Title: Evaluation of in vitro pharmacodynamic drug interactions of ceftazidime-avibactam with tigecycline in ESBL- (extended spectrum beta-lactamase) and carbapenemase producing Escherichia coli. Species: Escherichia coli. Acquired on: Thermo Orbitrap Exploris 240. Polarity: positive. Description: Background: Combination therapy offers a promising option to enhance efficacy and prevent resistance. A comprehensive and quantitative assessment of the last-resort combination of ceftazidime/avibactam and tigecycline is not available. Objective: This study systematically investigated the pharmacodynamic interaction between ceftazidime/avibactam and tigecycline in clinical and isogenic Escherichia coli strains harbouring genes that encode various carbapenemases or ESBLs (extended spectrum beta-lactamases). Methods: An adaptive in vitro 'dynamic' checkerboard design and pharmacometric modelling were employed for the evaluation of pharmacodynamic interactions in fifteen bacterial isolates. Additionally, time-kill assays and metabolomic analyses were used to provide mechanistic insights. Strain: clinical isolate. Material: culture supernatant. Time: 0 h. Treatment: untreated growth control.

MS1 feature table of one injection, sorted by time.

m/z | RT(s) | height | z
230.166 | 263 | 1.2e6 | -
562.326 | 263 | 8.0e5 | -
701.443 | 263 | 7.5e5 | -
508.252 | 263 | 7.4e5 | -
698.443 | 264 | 2.3e6 | 1
742.470 | 264 | 1.9e6 | 1
181.097 | 264 | 1.3e6 | -
229.168 | 264 | 1.3e6 | -
334.179 | 264 | 1.2e6 | -
212.074 | 264 | 1.1e6 | -
536.305 | 264 | 8.9e5 | -
242.177 | 264 | 6.6e5 | -
562.382 | 264 | 6.5e5 | -
385.281 | 264 | 6.5e5 | -
620.364 | 264 | 6.2e5 | -
531.358 | 264 | 6.0e5 | -
417.216 | 265 | 1.7e6 | -
552.279 | 265 | 9.0e5 | -
242.193 | 265 | 7.8e5 | -
711.475 | 265 | 1.3e6 | 1
755.501 | 265 | 1.2e6 | 1
229.108 | 267 | 2.1e6 | -
559.380 | 267 | 1.1e6 | -
562.370 | 267 | 1.0e6 | -
225.160 | 268 | 4.3e6 | 1
423.260 | 268 | 2.7e6 | 1
243.183 | 268 | 1.3e6 | -
358.208 | 268 | 1.1e6 | -
591.353 | 268 | 6.4e5 | -
633.396 | 268 | 6.2e5 | -
492.279 | 268 | 5.8e5 | -
201.123 | 269 | 5.1e6 | 1
663.428 | 269 | 2.5e6 | 1
221.092 | 269 | 1.7e6 | -
302.207 | 270 | 1.6e6 | -
173.128 | 271 | 4.4e6 | 1
473.296 | 271 | 3.3e6 | 1
392.218 | 271 | 2.1e6 | 1
546.349 | 271 | 2.1e6 | -
158.096 | 271 | 1.7e6 | -
433.244 | 271 | 8.6e5 | -
685.409 | 271 | 7.1e5 | -
214.086 | 272 | 1.9e6 | 1
297.126 | 272 | 6.9e5 | -
295.152 | 272 | 6.3e5 | -
136.075 | 273 | 1.0e6 | -
103.054 | 273 | 1.0e6 | -
130.097 | 273 | 6.8e5 | -
626.375 | 274 | 2.7e6 | 1
134.117 | 274 | 1.3e6 | -
264.135 | 274 | 1.3e6 | -
547.352 | 274 | 6.4e5 | -
235.074 | 274 | 6.3e5 | -
287.171 | 275 | 1.6e6 | -
589.322 | 276 | 1.5e6 | -
524.316 | 276 | 1.1e6 | -
296.162 | 276 | 6.6e5 | -
522.255 | 276 | 6.3e5 | -
103.054 | 277 | 1.7e6 | -
564.338 | 277 | 1.5e6 | -
104.053 | 277 | 8.0e5 | -
187.144 | 278 | 3.1e6 | -
166.081 | 278 | 2.0e6 | -
136.076 | 278 | 1.6e6 | -
120.065 | 278 | 1.1e6 | -
666.333 | 278 | 7.5e5 | -
333.121 | 278 | 6.5e5 | -
70.065 | 278 | 6.6e6 | -
590.325 | 278 | 6.0e5 | -
311.102 | 279 | 4.9e6 | 1
299.160 | 279 | 1.6e6 | -
561.291 | 279 | 1.3e6 | 1
263.129 | 280 | 4.1e6 | -
523.312 | 280 | 2.7e6 | -
263.126 | 280 | 1.9e6 | -
557.296 | 280 | 1.8e6 | -
263.196 | 280 | 1.2e6 | -
207.087 | 280 | 1.0e6 | -
523.239 | 280 | 8.6e5 | -
166.115 | 280 | 8.5e5 | -
103.054 | 281 | 2.6e6 | -
288.149 | 281 | 2.2e6 | -
295.176 | 281 | 1.8e6 | 1
263.123 | 281 | 1.7e6 | -
263.080 | 281 | 1.5e6 | -
166.079 | 281 | 1.2e6 | -
166.092 | 282 | 2.4e6 | -
166.081 | 283 | 3.7e6 | -
263.151 | 283 | 2.2e6 | -
228.419 | 283 | 9.3e5 | -
558.299 | 283 | 7.7e5 | -
443.249 | 283 | 6.7e5 | -
333.144 | 284 | 1.7e6 | -
190.086 | 284 | 1.7e6 | -
251.136 | 284 | 1.3e6 | -
595.275 | 284 | 1.2e6 | 1
236.092 | 284 | 1.0e6 | -
471.292 | 284 | 9.0e5 | -
636.313 | 284 | 8.1e5 | -
166.076 | 284 | 7.9e5 | -
370.174 | 285 | 4.5e6 | 1
103.054 | 285 | 4.0e6 | -
131.049 | 285 | 3.3e6 | -
354.200 | 285 | 2.9e6 | 1
263.081 | 285 | 2.0e6 | 1
107.049 | 285 | 1.3e6 | -
166.057 | 285 | 1.3e6 | -
600.323 | 285 | 1.2e6 | -
542.354 | 285 | 1.1e6 | -
634.307 | 285 | 9.7e5 | -
120.077 | 285 | 9.3e5 | -
192.102 | 286 | 5.0e6 | 1
491.286 | 286 | 4.8e6 | 1
166.082 | 286 | 4.0e6 | -
268.133 | 286 | 1.8e6 | -
178.086 | 286 | 8.9e5 | -
452.250 | 286 | 7.9e5 | -
355.234 | 286 | 7.5e5 | -
245.128 | 286 | 7.1e5 | -
517.342 | 286 | 6.0e5 | -
70.065 | 287 | 7.2e6 | 1
525.270 | 287 | 7.2e6 | 1
264.136 | 287 | 6.1e6 | -
301.095 | 287 | 3.1e6 | 1
126.101 | 287 | 2.9e6 | -
65.785 | 287 | 2.1e6 | -
65.785 | 287 | 8.1e5 | -
547.252 | 287 | 7.5e5 | -
603.313 | 287 | 6.2e5 | -
149.060 | 288 | 6.5e6 | 1
285.121 | 288 | 3.8e6 | -
314.207 | 288 | 2.5e6 | 1
537.255 | 288 | 2.4e6 | -
576.338 | 288 | 2.1e6 | 1
481.265 | 288 | 1.2e6 | -
122.096 | 288 | 1.1e6 | -
104.057 | 288 | 7.0e5 | -
513.268 | 288 | 6.3e5 | -
171.103 | 288 | 6.1e5 | -
263.148 | 289 | 7.1e6 | 1
103.054 | 289 | 4.2e6 | -
152.056 | 289 | 1.5e6 | -
263.161 | 289 | 9.9e5 | -
118.065 | 289 | 6.0e5 | -
387.085 | 289 | 5.9e5 | -
247.107 | 290 | 5.1e6 | -
166.090 | 290 | 4.3e6 | -
610.355 | 290 | 3.2e6 | -
305.174 | 290 | 2.8e6 | -
263.155 | 290 | 1.8e6 | -
105.070 | 290 | 1.4e6 | -
166.093 | 290 | 1.1e6 | -
468.281 | 290 | 8.9e5 | -
414.188 | 290 | 6.9e5 | -
91.053 | 290 | 5.9e5 | -
580.333 | 290 | 1.9e6 | -
86.094 | 290 | 1.1e6 | -
455.226 | 290 | 7.5e5 | -
217.133 | 290 | 7.0e5 | -
228.417 | 291 | 1.4e6 | -
509.239 | 291 | 1.4e6 | -
263.156 | 291 | 1.0e6 | -
166.115 | 291 | 1.0e6 | -
263.111 | 291 | 8.4e5 | -
263.163 | 291 | 6.0e5 | -
550.323 | 292 | 6.2e6 | 1
516.339 | 292 | 2.6e6 | -
334.176 | 292 | 2.2e6 | 1
158.096 | 292 | 1.6e6 | -
611.358 | 292 | 1.2e6 | -
538.258 | 292 | 7.5e5 | -
267.110 | 292 | 6.8e5 | -
346.233 | 292 | 6.3e5 | -
263.151 | 293 | 4.3e6 | -
408.213 | 293 | 2.4e6 | -
72.081 | 293 | 1.7e6 | -
132.080 | 293 | 1.7e6 | -
214.086 | 293 | 1.5e6 | -
310.173 | 293 | 1.2e6 | -
258.183 | 293 | 1.0e6 | -
248.111 | 293 | 8.4e5 | -
581.337 | 293 | 6.1e5 | -
326.147 | 294 | 2.1e6 | -
263.199 | 294 | 1.2e6 | -
371.265 | 294 | 1.1e6 | -
288.191 | 295 | 4.6e6 | 1
648.311 | 296 | 5.9e5 | -
352.163 | 296 | 5.7e5 | -
257.174 | 297 | 4.0e6 | 1
133.099 | 297 | 3.1e6 | -
154.086 | 297 | 8.6e5 | -
440.214 | 297 | 8.1e5 | -
409.216 | 297 | 6.3e5 | -
503.271 | 298 | 3.0e6 | -
197.128 | 298 | 1.4e6 | -
186.112 | 298 | 6.7e5 | -
373.256 | 298 | 6.0e5 | -
234.149 | 299 | 4.4e6 | 1
336.192 | 299 | 2.1e6 | 1
291.134 | 299 | 1.4e6 | -
256.184 | 299 | 1.3e6 | -
626.398 | 299 | 1.3e6 | -
143.118 | 299 | 9.3e5 | -
256.165 | 299 | 9.2e5 | -
367.105 | 299 | 8.6e5 | -
319.116 | 299 | 7.6e5 | -
229.162 | 299 | 5.8e5 | -
380.218 | 300 | 3.2e6 | 1
256.168 | 300 | 1.9e6 | -
598.323 | 300 | 1.6e6 | 1
171.113 | 300 | 1.0e6 | -
388.130 | 300 | 7.4e5 | -
254.152 | 301 | 2.5e6 | -
492.212 | 301 | 2.0e6 | 1
87.093 | 301 | 1.2e6 | -
374.147 | 301 | 1.1e6 | -
642.348 | 301 | 8.7e5 | -
293.160 | 301 | 8.2e5 | -
447.202 | 301 | 6.7e5 | -
254.106 | 301 | 6.7e5 | -
132.105 | 302 | 5.9e6 | -
591.280 | 302 | 1.8e6 | 1
160.108 | 302 | 1.1e6 | -
393.211 | 302 | 1.1e6 | -
340.184 | 302 | 8.3e5 | -
557.296 | 302 | 7.9e5 | -
255.158 | 303 | 5.3e6 | 1
633.359 | 303 | 3.3e6 | 1
195.113 | 303 | 2.5e6 | -
409.184 | 303 | 2.2e6 | 1
624.382 | 303 | 1.8e6 | 1
582.295 | 303 | 1.2e6 | 1
599.375 | 303 | 1.0e6 | -
612.305 | 303 | 9.8e5 | 1
504.274 | 303 | 7.9e5 | -
63.541 | 303 | 7.9e5 | -
563.354 | 303 | 6.1e5 | -
673.391 | 303 | 5.9e5 | -
158.117 | 304 | 3.5e6 | 1
725.338 | 304 | 8.0e5 | 1
200.164 | 304 | 3.7e6 | 1
70.065 | 304 | 3.2e6 | -
254.172 | 304 | 1.1e6 | -
281.099 | 305 | 8.7e5 | -
69.070 | 305 | 8.6e5 | -
84.081 | 306 | 6.8e5 | -
372.176 | 307 | 1.7e6 | 1
390.169 | 307 | 1.5e6 | 1
148.097 | 307 | 5.8e5 | -
302.207 | 308 | 1.6e6 | 1
167.089 | 309 | 3.6e6 | 1
330.202 | 309 | 9.0e5 | -
322.176 | 309 | 7.9e5 | -
144.102 | 309 | 6.0e5 | -
90.055 | 310 | 4.3e6 | -
74.060 | 310 | 1.5e6 | -
84.081 | 310 | 9.3e5 | -
321.155 | 310 | 8.7e5 | -
371.240 | 311 | 2.6e6 | 1
397.255 | 311 | 9.9e5 | -
458.228 | 311 | 8.9e5 | 1
276.159 | 311 | 6.7e5 | -
70.065 | 312 | 2.8e6 | -
428.250 | 312 | 1.3e6 | -
646.391 | 312 | 1.2e6 | 1
440.250 | 312 | 1.1e6 | -
117.102 | 312 | 7.9e5 | -
240.145 | 313 | 3.0e6 | 1
181.097 | 313 | 1.0e6 | -
579.298 | 313 | 7.4e5 | 1
686.422 | 314 | 2.2e6 | 1
69.070 | 314 | 2.0e6 | -
265.111 | 314 | 1.5e6 | -
708.428 | 314 | 7.6e5 | 1
595.326 | 315 | 6.3e6 | 1
259.144 | 315 | 1.7e6 | -
299.233 | 315 | 9.0e5 | -
625.337 | 315 | 8.7e5 | 1
277.168 | 315 | 8.2e5 | -
277.085 | 315 | 6.8e5 | -
398.168 | 315 | 6.7e5 | -
87.100 | 316 | 5.0e6 | -
358.119 | 316 | 3.6e6 | 1
593.365 | 316 | 3.5e6 | 1
217.137 | 316 | 2.4e6 | -
245.132 | 316 | 2.0e6 | -
342.145 | 316 | 1.9e6 | 1
635.375 | 316 | 1.5e6 | 1
548.311 | 316 | 1.5e6 | 1
84.081 | 316 | 1.2e6 | -
649.391 | 316 | 1.2e6 | 1
639.319 | 316 | 7.3e5 | 1
276.178 | 316 | 6.4e5 | -
130.105 | 316 | 6.3e5 | -
545.311 | 316 | 6.1e5 | -
449.215 | 316 | 2.4e6 | 1
525.302 | 316 | 2.0e6 | 1
547.326 | 316 | 1.5e6 | 1
588.359 | 316 | 8.4e5 | 1
433.242 | 316 | 7.4e5 | 1
534.295 | 317 | 1.5e6 | 1
637.358 | 317 | 1.1e6 | 1
366.202 | 317 | 1.1e6 | 1
481.265 | 318 | 4.0e6 | 1
84.081 | 318 | 1.2e6 | -
256.097 | 318 | 1.1e6 | 1
120.081 | 319 | 6.5e6 | -
213.123 | 319 | 2.4e6 | -
227.139 | 319 | 1.4e6 | -
218.152 | 319 | 9.5e5 | -
497.271 | 319 | 6.7e5 | -
144.102 | 320 | 1.6e6 | -
171.149 | 320 | 1.1e6 | -
72.081 | 321 | 7.0e6 | 1
69.070 | 321 | 3.4e6 | -
382.244 | 321 | 3.4e6 | 1
412.184 | 321 | 8.0e5 | 1
199.144 | 321 | 6.2e5 | -
115.086 | 322 | 2.1e6 | -
424.208 | 322 | 1.5e6 | 1
72.079 | 322 | 9.6e5 | -
293.113 | 322 | 8.8e5 | 1
356.218 | 322 | 8.4e5 | -
625.391 | 322 | 8.0e5 | 1
217.146 | 322 | 7.1e5 | -
534.349 | 323 | 6.2e6 | 1
429.270 | 323 | 2.5e6 | -
228.165 | 324 | 1.1e6 | -
610.307 | 324 | 8.0e5 | -
215.134 | 324 | 7.9e5 | -
69.070 | 326 | 5.8e6 | -
211.144 | 326 | 5.2e6 | 1
546.349 | 326 | 4.2e6 | -
638.423 | 326 | 2.5e6 | 1
229.168 | 326 | 1.5e6 | -
691.423 | 326 | 1.3e6 | 1
601.391 | 326 | 1.2e6 | 1
257.161 | 326 | 1.2e6 | -
132.122 | 326 | 1.1e6 | -
318.188 | 326 | 8.4e5 | -
479.297 | 327 | 6.1e6 | 1
673.352 | 327 | 3.2e6 | 1
178.086 | 327 | 2.7e6 | 1
629.386 | 327 | 2.1e6 | 1
182.092 | 327 | 1.5e6 | -
577.337 | 327 | 1.0e6 | 1
618.324 | 327 | 8.9e5 | 1
603.370 | 327 | 7.5e5 | -
86.107 | 327 | 6.0e5 | -
657.378 | 327 | 5.7e6 | 1
92.110 | 327 | 4.4e6 | -
70.065 | 327 | 3.7e6 | -
173.128 | 327 | 3.1e6 | -
209.103 | 327 | 3.1e6 | 1
319.199 | 327 | 1.1e6 | -
69.070 | 328 | 6.5e6 | 1
453.210 | 328 | 2.8e6 | 1
300.192 | 328 | 1.5e6 | -
547.353 | 328 | 1.3e6 | 1
421.160 | 328 | 1.3e6 | 1
197.128 | 328 | 1.2e6 | -
667.368 | 328 | 1.1e6 | 1
350.147 | 328 | 9.1e5 | -
457.263 | 328 | 8.2e5 | -
86.085 | 328 | 6.9e5 | -
587.375 | 328 | 5.8e5 | -
164.070 | 329 | 3.6e6 | 1
116.082 | 329 | 2.4e6 | -
566.321 | 329 | 2.2e6 | 1
384.158 | 329 | 1.8e6 | -
634.343 | 329 | 1.4e6 | 1
612.359 | 329 | 1.3e6 | 1
677.407 | 329 | 1.3e6 | 1
156.042 | 329 | 1.3e6 | -
226.146 | 329 | 6.0e5 | -
132.081 | 330 | 1.2e6 | -
437.237 | 330 | 1.2e6 | 1
297.155 | 330 | 8.5e5 | -
221.092 | 330 | 7.3e5 | -
69.070 | 332 | 4.4e6 | -
233.161 | 332 | 3.9e6 | 1
132.122 | 332 | 7.6e5 | -
574.344 | 332 | 7.5e5 | -
398.168 | 332 | 6.5e5 | -
209.128 | 333 | 4.9e6 | 1
394.197 | 333 | 1.9e6 | 1
640.401 | 333 | 1.0e6 | -
227.152 | 334 | 1.4e6 | -
490.185 | 334 | 1.1e6 | -
226.148 | 334 | 8.3e5 | -
322.176 | 334 | 7.8e5 | -
575.321 | 335 | 1.5e6 | 1
511.250 | 335 | 1.1e6 | 1
159.076 | 335 | 9.0e5 | -
588.302 | 335 | 8.8e5 | 1
585.360 | 335 | 8.0e5 | 1
669.359 | 336 | 8.5e5 | 1
118.082 | 336 | 7.1e5 | -
467.261 | 336 | 6.4e5 | 1
444.212 | 337 | 5.2e6 | 1
